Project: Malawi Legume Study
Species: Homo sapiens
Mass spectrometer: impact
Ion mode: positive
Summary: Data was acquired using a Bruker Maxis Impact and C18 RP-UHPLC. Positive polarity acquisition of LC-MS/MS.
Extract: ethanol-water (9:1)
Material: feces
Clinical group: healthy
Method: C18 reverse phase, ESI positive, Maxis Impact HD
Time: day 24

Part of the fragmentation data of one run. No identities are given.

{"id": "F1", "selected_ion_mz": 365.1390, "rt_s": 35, "peak_list": [[365.1357,100],[355.2154,9],[335.0067,8],[305.1636,5],[255.9935,6],[170.9929,5],[151.0892,7],[149.0230,5],[127.0394,6],[122.0526,6]]}

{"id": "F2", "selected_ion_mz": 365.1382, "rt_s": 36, "peak_list": [[365.1381,100],[363.0739,7],[337.2018,15],[335.1998,6],[311.1717,6],[277.2905,9],[271.8709,7],[168.0649,6],[168.0385,7],[126.0903,6]]}

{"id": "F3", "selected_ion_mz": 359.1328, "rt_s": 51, "peak_list": [[299.0535,9],[293.0230,14],[286.0974,10],[272.0467,15],[270.9391,20],[237.9539,10],[189.9705,15],[180.0745,17],[163.0755,66],[83.0851,100]]}

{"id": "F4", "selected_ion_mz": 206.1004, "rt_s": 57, "peak_list": [[206.1022,5],[204.0582,4],[195.0048,4],[189.0762,9],[188.0704,100],[170.0583,8],[159.0921,5],[146.0612,22],[144.0839,5],[118.0659,9]]}

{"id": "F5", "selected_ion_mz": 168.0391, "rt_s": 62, "peak_list": [[158.0530,11],[151.0958,16],[143.9978,15],[128.0208,8],[125.9843,12],[116.0092,9],[102.9701,14],[96.0182,10],[93.0215,8],[84.9605,100]]}

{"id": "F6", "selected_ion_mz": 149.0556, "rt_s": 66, "peak_list": [[137.0469,12],[132.0063,17],[130.0103,11],[128.0279,17],[126.9962,8],[105.0346,100],[97.9941,20],[84.9590,10]]}

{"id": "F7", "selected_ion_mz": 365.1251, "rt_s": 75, "peak_list": [[354.9721,79],[325.0013,76],[321.9370,73],[256.9615,100],[250.9758,73],[249.1381,88],[238.8824,79],[223.0939,91],[219.0875,82],[163.0773,70]]}

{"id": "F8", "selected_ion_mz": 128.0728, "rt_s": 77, "peak_list": [[128.0713,100],[122.9718,34],[117.9528,34],[109.0286,69],[101.0593,27],[98.0172,28]]}

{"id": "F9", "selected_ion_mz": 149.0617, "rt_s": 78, "peak_list": [[149.0589,100],[144.9839,2],[144.0280,2],[132.1046,2],[132.0037,1],[130.0868,2],[123.9700,2],[122.0712,3],[105.0333,17],[88.9517,2]]}

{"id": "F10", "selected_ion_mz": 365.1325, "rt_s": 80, "peak_list": [[365.1380,100],[343.7079,9],[342.1484,8],[337.1934,9],[289.9786,8],[268.8876,9],[257.1168,8],[231.1084,7],[170.9998,9],[84.9600,8]]}

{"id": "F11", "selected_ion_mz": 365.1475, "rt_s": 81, "peak_list": [[363.0873,82],[348.7233,88],[346.9171,79],[316.8898,100],[276.0490,68],[265.0361,68],[247.1448,79],[237.0607,79],[203.0574,74],[173.0242,74]]}

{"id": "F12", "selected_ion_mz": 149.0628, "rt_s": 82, "peak_list": [[149.0594,100],[136.9946,5],[132.0038,6],[130.9954,3],[130.9129,5],[122.0250,4],[120.0239,4],[117.0148,5],[105.0322,22],[102.0936,6]]}

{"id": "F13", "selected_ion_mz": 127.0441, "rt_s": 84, "peak_list": [[113.0193,28],[110.0593,19],[109.0279,38],[102.9702,37],[99.0777,18],[85.0373,17],[84.9597,100]]}

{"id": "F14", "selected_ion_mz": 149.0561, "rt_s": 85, "peak_list": [[149.0600,100],[135.0377,6],[132.0089,9],[131.0277,4],[130.0115,6],[128.0399,6],[122.0245,10],[106.0356,5],[105.0343,24],[104.0112,5]]}

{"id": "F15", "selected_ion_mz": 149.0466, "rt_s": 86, "peak_list": [[132.1032,97],[128.9035,100],[123.0816,67],[105.9765,64],[105.0305,50],[95.0448,50],[88.0367,64]]}

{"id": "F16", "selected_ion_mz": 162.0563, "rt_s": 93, "peak_list": [[162.0556,100],[151.0378,6],[144.1068,6],[143.0226,8],[139.9757,10],[136.0321,7],[135.0660,7],[132.0268,8],[130.9963,12],[101.0022,7]]}

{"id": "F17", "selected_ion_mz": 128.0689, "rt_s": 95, "peak_list": [[128.0701,100],[117.9745,18],[116.9708,18],[109.0042,27],[100.0468,35],[98.9741,24]]}

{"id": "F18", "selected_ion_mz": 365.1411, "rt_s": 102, "peak_list": [[291.1215,91],[274.8880,85],[264.9926,79],[229.9505,97],[208.9731,100],[204.1805,100],[192.9991,76],[183.0632,85],[144.0730,82],[120.0267,88]]}

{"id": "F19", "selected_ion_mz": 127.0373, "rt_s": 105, "peak_list": [[127.0393,100],[111.9950,7],[110.0577,4],[109.0263,7],[108.0433,4],[105.0274,4],[102.9743,3],[97.9910,3],[84.9604,23]]}

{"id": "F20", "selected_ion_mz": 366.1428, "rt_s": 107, "peak_list": [[366.1406,100],[357.2313,57],[322.0747,61],[304.1498,100],[301.3468,78],[296.1234,59],[275.1509,63],[201.0054,67],[197.2212,88],[177.0055,57]]}

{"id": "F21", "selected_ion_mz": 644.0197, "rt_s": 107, "peak_list": [[644.0115,100],[640.9996,14],[602.0188,4],[545.1036,3],[478.9953,3],[391.6783,4],[382.0286,4],[227.9086,3],[165.9591,4],[145.0471,3]]}

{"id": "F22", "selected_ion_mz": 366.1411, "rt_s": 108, "peak_list": [[347.1262,100],[324.0938,71],[282.0088,56],[275.1575,54],[254.0744,61],[243.0974,63],[236.0081,68],[211.0973,63],[157.9823,66],[148.0688,63]]}

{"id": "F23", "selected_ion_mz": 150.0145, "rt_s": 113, "peak_list": [[150.0145,71],[141.0604,12],[139.0300,11],[128.0394,14],[128.0100,11],[126.9978,15],[110.0112,10],[105.0325,100],[99.0422,15],[91.0541,10]]}

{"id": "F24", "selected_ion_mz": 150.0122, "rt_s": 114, "peak_list": [[150.0132,64],[140.0373,13],[134.9461,24],[122.0221,12],[119.0014,12],[118.9772,14],[106.0397,13],[105.0363,100],[100.0415,11],[97.9909,9]]}

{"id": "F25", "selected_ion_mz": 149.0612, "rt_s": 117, "peak_list": [[149.0591,100],[135.0987,2],[132.0005,2],[131.0501,2],[131.0139,2],[130.0852,2],[122.0248,5],[105.0315,6],[95.0468,2],[93.0733,2]]}

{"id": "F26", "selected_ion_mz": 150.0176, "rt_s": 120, "peak_list": [[150.0143,85],[147.0381,18],[137.0233,15],[134.0743,27],[128.0197,23],[126.0102,35],[110.0114,18],[106.0355,19],[105.0343,100]]}

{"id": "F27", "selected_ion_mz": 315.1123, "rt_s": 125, "peak_list": [[150.0618,14],[149.0597,100],[105.0332,10]]}

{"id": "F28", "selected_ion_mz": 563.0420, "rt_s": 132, "peak_list": [[460.0664,10],[436.8998,13],[403.9955,9],[352.2102,9],[295.0099,37],[294.0185,14],[293.0130,100],[271.0287,9],[226.9265,10],[213.0259,8]]}

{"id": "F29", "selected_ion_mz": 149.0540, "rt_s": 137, "peak_list": [[145.9569,13],[135.9879,11],[132.0009,13],[130.0094,13],[122.0170,7],[105.0323,100]]}

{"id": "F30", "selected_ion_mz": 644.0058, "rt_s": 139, "peak_list": [[644.0055,100],[641.5203,6],[641.0024,17],[622.0344,6],[516.5398,6],[387.2235,6],[371.9377,6],[262.9279,5],[245.1210,6],[149.0594,7]]}

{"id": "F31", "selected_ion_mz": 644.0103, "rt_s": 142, "peak_list": [[642.0121,100],[639.9769,74],[602.0424,68],[581.0959,71],[564.4885,84],[490.0314,68],[391.1362,76],[352.9977,74],[269.0291,84],[168.0614,84]]}

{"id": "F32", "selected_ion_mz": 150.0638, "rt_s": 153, "peak_list": [[150.0629,100],[138.0284,43],[137.0260,35],[122.0195,26],[112.9566,32],[106.0349,20],[105.0329,69]]}

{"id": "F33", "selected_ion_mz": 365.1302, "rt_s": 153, "peak_list": [[365.1333,100],[363.1863,10],[342.0172,7],[304.9532,6],[285.1007,8],[266.7718,9],[215.8828,7],[172.0560,6],[167.1171,7],[87.0544,6]]}

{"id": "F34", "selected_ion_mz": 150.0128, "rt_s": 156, "peak_list": [[150.0150,100],[145.9893,23],[139.0324,16],[131.0902,37],[127.9800,24],[112.0277,25],[106.0289,19],[105.0366,95],[105.0049,15]]}

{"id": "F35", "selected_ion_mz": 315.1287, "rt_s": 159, "peak_list": [[150.0618,11],[149.0600,100],[105.0329,13]]}

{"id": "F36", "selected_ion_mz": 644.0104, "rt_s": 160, "peak_list": [[644.0078,100],[641.0199,11],[622.0214,6],[528.4969,5],[471.8912,6],[418.9504,5],[360.8500,5],[346.4304,5],[251.0711,8],[149.0615,11]]}

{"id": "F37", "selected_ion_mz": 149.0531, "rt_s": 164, "peak_list": [[132.0030,12],[126.9995,8],[105.0344,100]]}

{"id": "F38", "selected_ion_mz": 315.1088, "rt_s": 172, "peak_list": [[150.0624,21],[149.0593,100],[105.0335,10]]}

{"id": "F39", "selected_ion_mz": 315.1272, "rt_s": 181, "peak_list": [[150.0630,10],[149.0597,100],[105.0317,11]]}

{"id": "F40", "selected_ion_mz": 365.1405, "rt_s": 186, "peak_list": [[365.1371,100],[359.2395,11],[340.0798,8],[318.1513,9],[284.0250,8],[228.9795,8],[214.9108,9],[209.0661,11],[101.9519,8],[86.0973,8]]}

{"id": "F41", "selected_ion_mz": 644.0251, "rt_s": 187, "peak_list": [[641.0115,100],[623.0529,72],[552.5748,83],[464.4315,58],[426.9745,58],[382.8109,77],[334.0699,58],[274.0113,68],[214.1557,70],[172.1201,57]]}

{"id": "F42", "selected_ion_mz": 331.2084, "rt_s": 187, "peak_list": [[331.2093,96],[329.1937,8],[150.0604,13],[149.0594,100]]}

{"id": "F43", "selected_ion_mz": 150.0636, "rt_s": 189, "peak_list": [[150.0626,79],[132.1065,42],[128.0283,47],[122.0208,55],[116.9628,42],[110.9788,47],[105.0345,100],[96.0138,51],[84.9616,70],[77.0415,45]]}

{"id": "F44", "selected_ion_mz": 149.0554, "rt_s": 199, "peak_list": [[139.9846,11],[136.0928,22],[134.9409,18],[132.0003,11],[122.0200,14],[113.9656,16],[105.0337,100],[102.9727,16],[95.0478,14]]}

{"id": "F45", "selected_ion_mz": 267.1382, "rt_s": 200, "peak_list": [[267.1397,100],[173.0962,12],[159.0786,9],[147.0825,16],[144.0598,9],[133.0638,48],[121.0660,21],[108.0532,22],[107.0490,93],[81.0715,7]]}

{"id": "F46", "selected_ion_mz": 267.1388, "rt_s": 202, "peak_list": [[267.1405,80],[193.0208,8],[173.0926,15],[160.0849,8],[159.0814,23],[147.0842,37],[133.0640,41],[121.0657,14],[108.0519,10],[107.0495,100]]}

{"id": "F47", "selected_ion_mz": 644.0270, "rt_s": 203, "peak_list": [[641.4817,61],[641.0020,100],[602.0186,64],[533.5055,47],[522.9440,43],[499.9142,33],[474.9883,33],[441.2250,37],[394.9823,33],[383.0300,33]]}

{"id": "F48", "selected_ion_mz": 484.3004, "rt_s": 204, "peak_list": [[484.3049,100],[439.3052,11],[422.9902,11],[391.3279,12],[357.2428,13],[337.1093,21],[235.9967,15],[173.1186,15],[149.0735,10],[118.0827,10]]}

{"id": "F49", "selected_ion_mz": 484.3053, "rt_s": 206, "peak_list": [[484.3029,100],[438.3140,12],[420.2833,12],[380.8373,11],[337.1059,26],[330.9854,9],[313.2779,9],[258.1085,9],[253.0108,11],[194.9816,10]]}

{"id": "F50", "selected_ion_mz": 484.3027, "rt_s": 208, "peak_list": [[484.2983,100],[466.2832,11],[465.3673,8],[438.2924,9],[432.7079,8],[403.0095,9],[332.9568,9],[281.1313,8],[197.0175,8],[156.0787,9]]}

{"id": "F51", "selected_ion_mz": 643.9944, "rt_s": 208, "peak_list": [[641.0137,100],[602.0308,56],[555.4752,67],[530.9235,65],[517.9408,50],[440.9068,56],[427.7927,59],[372.8795,56],[363.1078,52],[197.1002,64]]}

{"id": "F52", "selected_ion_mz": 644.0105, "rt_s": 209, "peak_list": [[644.0161,100],[640.9860,14],[635.2900,9],[570.6121,10],[543.2979,9],[497.9509,9],[417.1227,9],[388.9118,12],[375.1472,10],[132.9344,8]]}

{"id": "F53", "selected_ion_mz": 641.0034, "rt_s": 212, "peak_list": [[627.4274,72],[596.6513,100],[581.1935,77],[494.5037,68],[486.7165,64],[486.1567,72],[464.0262,94],[458.0391,74],[454.2516,77],[394.9227,62]]}

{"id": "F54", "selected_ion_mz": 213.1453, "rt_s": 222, "peak_list": [[213.1469,100],[203.0686,14],[195.0332,5],[184.9252,5],[180.1057,5],[179.9870,5],[175.0297,6],[172.9549,5],[169.0185,5],[89.0569,5]]}

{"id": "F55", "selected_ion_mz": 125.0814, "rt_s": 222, "peak_list": [[120.9764,17],[119.0172,16],[102.9647,17],[84.9591,100],[83.0554,27],[80.0486,16]]}

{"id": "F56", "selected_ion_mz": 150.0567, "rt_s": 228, "peak_list": [[132.0025,49],[113.9585,59],[106.0363,32],[105.0324,100],[98.0138,34],[91.0515,30]]}

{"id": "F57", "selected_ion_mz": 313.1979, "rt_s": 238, "peak_list": [[313.2003,37],[279.1725,4],[271.1473,7],[198.0075,5],[150.0618,5],[149.0597,100],[122.0726,5],[116.0090,5],[105.0333,13],[86.0318,5]]}

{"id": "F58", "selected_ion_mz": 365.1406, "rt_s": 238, "peak_list": [[365.1368,100],[357.6686,6],[338.2078,9],[337.1965,6],[323.0880,6],[301.0892,6],[263.0837,6],[245.1474,7],[242.1058,6],[238.0885,7]]}

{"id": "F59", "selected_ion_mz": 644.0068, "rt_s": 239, "peak_list": [[644.0090,100],[640.9944,12],[494.0101,6],[484.0265,9],[465.0589,5],[437.1434,6],[423.0504,7],[375.8779,6],[327.1490,7],[321.1756,7]]}

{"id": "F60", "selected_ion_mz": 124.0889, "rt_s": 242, "peak_list": [[124.0858,100],[113.9601,4]]}

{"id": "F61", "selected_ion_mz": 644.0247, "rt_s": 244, "peak_list": [[644.0173,100],[556.9487,10],[501.9811,9],[444.0420,10],[404.4896,10],[393.0282,11],[333.0831,10],[325.2524,11],[234.0007,9],[120.0644,9]]}

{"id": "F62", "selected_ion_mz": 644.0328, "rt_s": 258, "peak_list": [[641.0139,79],[602.0158,79],[519.1699,79],[500.9788,79],[370.9995,70],[365.2329,98],[337.0923,100],[273.1255,74],[243.1449,72],[204.1143,72]]}

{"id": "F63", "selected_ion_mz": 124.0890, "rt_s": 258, "peak_list": [[124.0869,100],[107.0595,7],[90.0215,5],[84.9630,6]]}

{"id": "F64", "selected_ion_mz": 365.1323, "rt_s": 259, "peak_list": [[354.0957,51],[348.1640,42],[318.0722,49],[310.1809,44],[260.9228,54],[258.0848,44],[250.9474,100],[241.1497,56],[221.1628,65],[192.9625,44]]}

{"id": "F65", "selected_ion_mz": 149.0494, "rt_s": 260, "peak_list": [[138.9830,19],[122.0222,17],[105.0332,100],[90.9022,20]]}

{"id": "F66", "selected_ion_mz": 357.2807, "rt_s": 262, "peak_list": [[357.2799,100],[355.2805,15],[335.1448,9],[290.0410,9],[280.1999,9],[275.2030,9],[235.9479,8],[215.1772,8],[177.1642,12],[161.1304,9]]}

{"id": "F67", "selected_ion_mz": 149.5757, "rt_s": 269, "peak_list": [[141.9512,30],[140.9471,33],[124.0859,29],[121.0239,51],[105.0319,100]]}

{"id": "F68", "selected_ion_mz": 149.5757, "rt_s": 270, "peak_list": [[121.0309,72],[105.0355,100],[105.0130,35],[102.0372,29],[99.0034,24],[77.0392,28]]}

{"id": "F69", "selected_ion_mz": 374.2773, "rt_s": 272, "peak_list": [[374.2769,7],[356.2667,27],[355.2633,100],[254.2027,7],[245.1541,8],[239.1796,12],[213.1646,9],[199.1475,7],[159.1172,7],[145.1007,6]]}

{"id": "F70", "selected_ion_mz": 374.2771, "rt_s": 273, "peak_list": [[374.2770,10],[356.2665,28],[355.2628,100],[337.2541,6],[254.2020,6],[245.1534,8],[239.1795,9],[213.1646,6],[199.1471,6],[159.1174,5]]}

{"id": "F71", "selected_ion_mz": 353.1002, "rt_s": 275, "peak_list": [[335.0940,72],[323.1026,42],[267.1187,53],[259.0838,52],[216.0727,44],[211.1459,51],[187.0741,38],[185.0609,100],[145.1030,67],[131.0866,93]]}

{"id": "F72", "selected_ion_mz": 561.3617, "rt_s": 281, "peak_list": [[561.3599,100],[543.2886,9],[522.5063,8],[492.2671,8],[486.4196,7],[395.0536,8],[245.0782,7],[169.0178,7],[117.0896,11],[90.9760,7]]}

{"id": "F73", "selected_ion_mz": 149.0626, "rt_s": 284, "peak_list": [[149.0593,100],[130.0872,4],[106.0392,6],[105.0333,12]]}

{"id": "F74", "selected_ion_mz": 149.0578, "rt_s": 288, "peak_list": [[149.0596,100],[130.0885,7],[105.0353,21]]}

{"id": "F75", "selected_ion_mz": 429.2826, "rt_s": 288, "peak_list": [[429.2804,100],[427.3305,10],[420.9338,10],[411.9926,9],[400.9945,9],[347.0477,8],[281.1804,9],[265.1953,10],[209.0540,8],[151.0765,8]]}

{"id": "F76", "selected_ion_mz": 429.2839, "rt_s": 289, "peak_list": [[429.2812,100],[413.3036,10],[370.2205,7],[347.6501,5],[310.1971,6],[309.0470,6],[256.8945,6],[199.9935,8],[177.0050,6],[127.0817,6]]}

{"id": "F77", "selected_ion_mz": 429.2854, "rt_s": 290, "peak_list": [[429.2821,100],[414.3067,9],[413.3124,9],[412.3172,11],[403.0777,7],[311.3021,7],[239.1430,7],[238.9994,7],[209.1584,8],[158.1052,8]]}

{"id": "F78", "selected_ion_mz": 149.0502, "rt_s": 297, "peak_list": [[134.9405,15],[134.0687,24],[133.0712,23],[128.9856,15],[107.0636,15],[105.0327,100],[98.9773,14]]}

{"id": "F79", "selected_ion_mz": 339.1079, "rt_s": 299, "peak_list": [[339.1129,11],[337.1055,100]]}

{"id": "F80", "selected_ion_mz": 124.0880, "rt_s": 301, "peak_list": [[124.0872,100],[84.9627,6],[84.0437,5]]}

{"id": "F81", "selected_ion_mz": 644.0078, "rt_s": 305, "peak_list": [[644.0101,100],[642.3083,14],[603.0294,13],[589.7391,8],[529.0084,9],[437.2075,12],[368.9538,8],[317.9866,9],[185.0457,8],[124.0722,8]]}

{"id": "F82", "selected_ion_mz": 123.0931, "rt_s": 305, "peak_list": [[123.0920,100],[88.0232,86]]}

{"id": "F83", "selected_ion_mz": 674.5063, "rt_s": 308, "peak_list": [[674.4971,100],[657.4911,14],[650.0209,10],[483.3453,9],[390.9307,13],[365.1322,19],[233.1764,19],[175.1344,25],[131.0689,9],[117.0930,17]]}

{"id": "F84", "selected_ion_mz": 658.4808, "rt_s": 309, "peak_list": [[658.4855,13],[349.2610,35],[291.2154,12],[233.1761,50],[231.1541,13],[176.1360,12],[175.1309,100],[117.0907,92],[115.0769,29],[101.0951,17]]}

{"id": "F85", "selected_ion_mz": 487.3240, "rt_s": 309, "peak_list": [[487.3224,100],[484.3276,13],[445.2792,15],[426.1851,8],[359.2198,8],[315.0181,8],[219.9950,11],[175.1309,9],[156.9254,7],[95.0838,8]]}

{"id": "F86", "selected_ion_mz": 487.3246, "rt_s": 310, "peak_list": [[487.3240,100],[467.2535,9],[449.2549,13],[447.2223,13],[445.2725,11],[439.2748,8],[429.2125,11],[411.1668,8],[313.2763,8],[81.0715,8]]}

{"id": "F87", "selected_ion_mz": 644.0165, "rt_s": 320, "peak_list": [[644.0106,100],[640.9979,9],[622.0394,10],[617.2592,8],[450.6986,8],[415.3271,8],[411.0817,10],[348.1387,10],[298.9434,8],[225.2253,9]]}

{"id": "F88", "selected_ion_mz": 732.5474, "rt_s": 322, "peak_list": [[732.5564,100],[715.5306,39],[653.9226,51],[336.1143,43],[184.0729,46],[174.1416,38],[159.1432,38],[132.0718,42],[99.0886,42],[98.9886,43]]}

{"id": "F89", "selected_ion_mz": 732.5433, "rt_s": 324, "peak_list": [[732.5461,100],[715.5125,17],[692.9995,10],[463.0174,14],[423.1894,12],[258.9413,13],[233.1857,12],[211.0481,11],[177.1164,11],[117.0907,18]]}

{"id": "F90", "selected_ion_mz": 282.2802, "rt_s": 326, "peak_list": [[282.2822,100],[264.2708,14],[252.2705,14],[248.9757,10],[221.1956,8],[212.2004,7],[205.0368,8],[153.1604,8],[113.0616,7],[83.0879,7]]}

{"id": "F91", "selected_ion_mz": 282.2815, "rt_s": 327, "peak_list": [[282.2812,100],[264.2698,20],[252.2645,12],[237.1938,10],[228.9801,23],[222.1826,10],[168.9899,13],[155.1526,12],[153.0999,15],[127.1465,12]]}

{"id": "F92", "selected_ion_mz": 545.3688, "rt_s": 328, "peak_list": [[545.3652,100],[542.3180,27],[503.3210,14],[369.0047,10],[338.4146,10],[337.1076,11],[285.2481,8],[285.0885,11],[270.9186,10],[216.9239,9]]}

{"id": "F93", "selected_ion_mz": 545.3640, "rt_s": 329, "peak_list": [[545.3704,100],[542.3070,16],[503.3174,9],[422.1213,9],[399.2247,9],[385.7293,8],[337.1071,11],[299.2552,10],[269.9319,9],[119.0926,8]]}

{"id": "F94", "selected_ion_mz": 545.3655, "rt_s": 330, "peak_list": [[545.3665,100],[518.0916,6],[503.3186,9],[397.4898,7],[357.1883,7],[337.0985,7],[337.0653,10],[233.0843,6],[146.0776,9],[93.0713,6]]}

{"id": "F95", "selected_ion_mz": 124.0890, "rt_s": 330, "peak_list": [[124.0859,100],[107.0574,5],[84.0570,4],[84.0437,7],[81.0661,5]]}

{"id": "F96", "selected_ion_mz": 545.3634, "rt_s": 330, "peak_list": [[545.3681,100],[492.5001,8],[456.4923,8],[434.9295,9],[377.0122,8],[372.9878,8],[350.9979,9],[206.0334,8],[185.0652,8],[161.0064,9]]}

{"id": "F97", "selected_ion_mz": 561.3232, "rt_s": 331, "peak_list": [[561.3190,100],[546.4039,12],[517.9966,10],[389.8776,10],[296.0280,11],[285.9736,8],[274.8902,9],[187.1452,8],[133.1036,8],[86.0964,9]]}

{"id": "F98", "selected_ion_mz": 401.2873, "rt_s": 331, "peak_list": [[401.2917,100],[399.3262,10],[399.0725,7],[384.3165,39],[378.0031,10],[367.9847,8],[331.9574,6],[306.2829,14],[278.2737,9],[170.0770,7]]}

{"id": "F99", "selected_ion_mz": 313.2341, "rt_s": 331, "peak_list": [[313.2345,64],[293.2155,6],[210.9940,6],[189.1122,5],[187.1187,5],[171.1178,5],[149.0611,100],[125.0349,5],[119.9289,7],[105.0351,14]]}

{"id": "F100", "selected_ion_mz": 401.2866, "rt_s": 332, "peak_list": [[401.2880,100],[399.3105,14],[386.3195,7],[385.3322,5],[384.3112,15],[384.2764,4],[337.1172,5],[312.1917,5],[305.9663,5],[251.9939,6]]}
